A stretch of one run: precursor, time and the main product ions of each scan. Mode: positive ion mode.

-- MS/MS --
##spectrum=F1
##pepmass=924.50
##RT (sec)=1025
      M/Z INTENSITY
===================
  542.328       311
  558.294      1000
  559.302       321
  560.305       160
  582.289       336
  617.182       206
  692.388       183
  907.273       174
  917.444       162
  920.352       209

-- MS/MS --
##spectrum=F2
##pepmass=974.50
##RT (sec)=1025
      M/Z INTENSITY
===================
  542.319       144
  544.328       115
  558.294      1000
  559.299       320
  560.294       136
  582.280       493
  616.162       166
  962.108       134
  962.526       120
  969.441       105

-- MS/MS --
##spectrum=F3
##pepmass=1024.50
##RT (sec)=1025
      M/Z INTENSITY
===================
  520.332       201
  542.318       192
  558.290      1000
  559.300       296
  560.286       115
  566.312       112
  582.292       452
  583.296       132
  616.170       136
 1012.378       116

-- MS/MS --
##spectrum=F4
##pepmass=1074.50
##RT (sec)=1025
      M/Z INTENSITY
===================
  542.325       242
  558.298      1000
  559.298       285
  582.295       313
  583.302       227
 1061.671       370
 1062.645       306
 1063.674       901
 1064.672       630
 1065.662       295

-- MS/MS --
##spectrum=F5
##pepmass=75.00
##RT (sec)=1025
      M/Z INTENSITY
===================
   51.023        79
   53.002        94
   53.038        87
   55.053        63
   56.048        52
   59.048      1000
   60.048        56
   61.030       109
   67.044        61
   69.043       132

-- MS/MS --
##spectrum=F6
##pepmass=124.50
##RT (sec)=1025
      M/Z INTENSITY
===================
   58.065       608
   59.048       369
   59.071       242
   65.037       229
  109.014       111
  109.077       111
  114.090        96
  118.085      1000
  121.028       132
  122.097       144

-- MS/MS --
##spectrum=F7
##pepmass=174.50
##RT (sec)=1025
      M/Z INTENSITY
===================
  133.065       167
  135.045       177
  135.102       130
  149.025       357
  152.145       157
  158.098       135
  158.154      1000
  162.116       278
  163.044       116
  163.127       133

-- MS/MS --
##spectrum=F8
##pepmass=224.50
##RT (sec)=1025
      M/Z INTENSITY
===================
   69.070       278
   93.070       374
  149.022      1000
  165.054       214
  177.123       250
  203.142       232
  205.156       567
  214.090       213
  220.179       311
  222.107       376

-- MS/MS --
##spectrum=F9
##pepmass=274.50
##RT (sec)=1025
      M/Z INTENSITY
===================
  135.042       125
  149.022       835
  150.024       122
  153.052        62
  167.067       103
  205.087        70
  223.132      1000
  224.136       168
  256.300        92
  265.143       189

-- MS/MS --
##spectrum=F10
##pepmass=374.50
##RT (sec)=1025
      M/Z INTENSITY
===================
   59.048       473
  103.076       606
  112.895       382
  149.023       960
  175.136       645
  337.256       471
  354.281       666
  355.078       512
  365.286      1000
  372.309       682

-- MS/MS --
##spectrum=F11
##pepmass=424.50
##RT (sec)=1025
      M/Z INTENSITY
===================
  370.285       188
  387.288       251
  403.241       300
  405.252       201
  408.296       260
  409.179       208
  411.143       203
  411.272       285
  419.308       199
  422.322      1000

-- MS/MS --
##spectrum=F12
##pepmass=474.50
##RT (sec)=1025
      M/Z INTENSITY
===================
  184.072       818
  313.271       436
  341.018       526
  429.087       465
  445.121       548
  445.331       280
  466.341       403
  467.334       286
  468.343      1000
  469.350       334

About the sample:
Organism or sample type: Homo sapiens
Instrument: TripleTOF 5600+
Material: serum
Clinical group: NASH without carcinoma
Method: SWATH positive mode
Study: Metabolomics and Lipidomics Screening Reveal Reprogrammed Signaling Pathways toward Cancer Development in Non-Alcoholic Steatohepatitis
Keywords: NASH, HCC, Cancer, Metabolomics
